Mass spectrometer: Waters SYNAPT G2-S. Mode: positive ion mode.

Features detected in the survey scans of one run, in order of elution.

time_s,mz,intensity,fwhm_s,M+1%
454,509.256,1.0e3,5,35
454,271.115,8.5e2,9,-
454,170.097,7.5e2,123,-
454,303.140,4.9e2,7,-
454,213.021,4.8e2,12,-
454,449.198,3.1e2,4,-
454,277.093,2.9e2,10,-
454,241.104,2.9e2,34,-
454,197.049,2.9e2,20,-
454,175.131,2.3e2,69,-
454,377.213,2.3e2,15,-
454,305.134,2.2e2,10,-
454,215.058,2.2e2,17,-
454,131.951,2.0e2,8,-
454,267.896,1.7e2,26,-
454,238.884,1.5e2,13,-
455,338.162,5.1e2,5,-
455,243.120,4.8e2,17,-
455,280.154,3.4e2,35,-
455,371.130,3.4e2,5,-
455,283.151,3.2e2,55,-
455,301.140,3.0e2,44,-
455,231.031,3.0e2,15,-
455,653.334,3.0e2,4,-
455,203.063,2.4e2,12,-
455,188.047,1.9e2,5,-
455,303.081,1.9e2,40,-
456,271.151,1.3e3,9,-
456,594.367,3.5e2,5,-
456,341.193,2.4e2,4,-
456,199.009,2.1e2,9,-
457,599.323,2.2e3,7,30
457,311.156,1.2e3,7,28
457,253.104,4.0e2,11,-
457,263.000,2.6e2,6,-
457,323.147,2.5e2,34,-
457,181.011,2.4e2,16,-
457,615.297,2.4e2,4,-
457,217.860,2.1e2,19,-
457,237.908,1.8e2,9,-
458,163.076,2.6e3,8,12
458,326.148,8.7e2,6,37
458,608.383,8.2e2,6,-
458,627.317,5.0e2,9,-
458,121.065,4.3e2,13,-
458,214.966,3.4e2,36,-
458,210.950,2.8e2,41,-
458,237.145,2.8e2,8,-
458,242.924,2.4e2,20,-
458,265.901,2.2e2,29,-
458,355.135,1.9e2,7,-
458,291.157,1.9e2,6,-
458,210.971,1.7e2,25,-
459,246.148,2.7e3,6,25
459,537.294,1.8e3,6,23
459,591.357,1.6e3,5,33
459,213.178,1.2e3,7,-
459,459.351,1.1e3,6,31
459,629.314,1.0e3,6,33
459,325.154,7.3e2,10,-
459,315.156,5.8e2,5,-
459,475.824,4.1e2,10,-
459,475.609,4.0e2,5,-
459,326.279,3.7e2,5,-
459,223.063,2.9e2,16,-
459,323.182,2.8e2,15,-
459,403.194,2.7e2,8,-
459,254.857,2.6e2,7,-
459,293.109,1.6e2,6,-
460,125.039,1.1e3,136,-
460,553.280,1.0e3,6,-
460,254.136,9.2e2,7,36
460,207.099,9.1e2,10,-
460,435.332,8.8e2,6,36
460,490.319,7.4e2,6,-
460,240.885,4.0e2,87,-
460,339.141,3.5e2,9,-
460,139.053,3.4e2,32,-
460,348.173,3.3e2,7,-
460,326.162,2.6e2,18,-
460,304.902,2.5e2,15,-
460,475.441,2.5e2,6,135
460,203.017,2.4e2,8,-
460,186.923,2.1e2,15,-
460,116.985,1.8e2,35,-
460,178.947,1.7e2,14,-
461,297.167,1.2e3,18,25
461,255.218,1.0e3,5,-
461,255.720,6.4e2,5,-
461,360.175,3.5e2,7,-
461,317.155,2.9e2,4,-
461,264.898,2.6e2,11,-
461,215.022,2.3e2,17,-
461,341.157,2.2e2,14,-
461,272.914,2.2e2,20,-
461,235.999,2.1e2,5,-
461,128.984,2.1e2,47,-
461,784.395,2.0e2,5,-
462,333.169,2.1e3,7,30
462,643.349,1.5e3,7,31
462,187.002,4.6e2,125,-
462,269.047,3.0e2,12,-
462,282.221,2.6e2,51,-
462,241.070,2.4e2,9,-
463,348.162,1.6e3,5,24
463,299.109,1.6e3,6,-
463,167.104,1.4e3,5,-
463,635.383,9.0e2,5,40
463,673.340,8.7e2,6,-
463,191.941,8.6e2,128,-
463,347.166,8.5e2,6,-
463,329.185,8.5e2,6,-
463,652.410,6.6e2,5,-
463,245.047,6.2e2,9,-
463,197.012,5.6e2,15,-
463,105.034,4.2e2,14,-
463,382.154,3.8e2,4,-
463,253.074,3.6e2,6,-
463,318.196,3.1e2,4,-
463,221.162,2.8e2,86,-
463,217.120,2.6e2,47,-
463,457.232,2.6e2,8,-
463,128.964,2.5e2,19,-
463,118.945,2.5e2,20,-
463,784.193,2.5e2,9,-
463,270.916,2.5e2,5,-
463,131.086,2.3e2,31,-
463,265.939,2.2e2,15,-
463,149.060,2.1e2,7,-
463,203.938,1.9e2,5,-
463,120.980,1.9e2,7,-
463,356.145,1.8e2,5,-
463,172.152,1.7e2,21,-
464,265.140,8.0e2,19,-
464,229.075,6.1e2,5,-
464,179.001,5.7e2,16,-
464,221.115,5.4e2,70,-
464,233.115,5.0e2,11,-
464,371.163,4.6e2,10,-
464,671.344,4.6e2,7,-
464,247.086,2.4e2,5,-
464,238.884,2.2e2,10,-
464,250.894,1.9e2,23,-
464,247.864,1.7e2,10,-
465,281.145,9.1e2,5,-
465,597.307,8.9e2,7,-
465,517.322,8.6e2,6,-
465,337.168,6.3e2,6,-
465,241.140,5.5e2,12,-
465,213.146,4.0e2,7,-
465,217.989,3.6e2,22,-
465,208.990,3.2e2,29,-
465,325.160,3.0e2,8,-
465,363.174,2.4e2,9,-
465,259.910,2.1e2,48,-
467,355.183,2.6e3,6,32
467,687.375,1.4e3,7,-
467,588.409,1.3e3,6,42
467,199.180,6.0e2,101,-
467,534.346,5.7e2,6,-
467,160.991,5.6e2,16,-
467,245.113,5.3e2,9,-
467,555.275,5.2e2,6,-
467,261.078,4.6e2,11,-
467,100.957,2.9e2,48,-
467,114.957,2.3e2,12,-
467,149.960,2.2e2,12,-
467,177.090,2.1e2,11,-
467,526.290,1.8e2,10,-
468,291.111,2.8e3,10,13
468,370.176,1.8e3,7,32
468,248.210,9.8e2,6,-
468,265.133,8.6e2,52,-
468,340.208,8.0e2,5,-
468,313.092,4.4e2,12,-
468,715.370,3.5e2,5,-
468,479.246,3.4e2,13,-
468,279.121,2.9e2,38,-
468,329.900,2.4e2,22,-
468,219.028,2.4e2,112,-
469,755.119,1.5e3,6,115
469,351.199,1.4e3,7,38
469,199.130,1.3e3,6,-
469,369.178,9.5e2,7,29
469,213.167,7.0e2,10,-
469,717.367,6.6e2,7,-
469,359.183,6.6e2,5,-
469,404.201,6.4e2,5,-
469,768.848,5.8e2,5,-
469,679.409,5.3e2,5,-
469,696.434,5.2e2,5,-
469,267.120,3.4e2,49,-
469,145.967,3.2e2,10,-
469,210.117,3.0e2,8,-
469,347.204,2.8e2,8,-
469,245.103,2.7e2,8,-
469,232.129,2.4e2,15,-
469,212.918,2.4e2,7,-
469,198.985,2.4e2,8,-
469,303.083,2.3e2,15,-
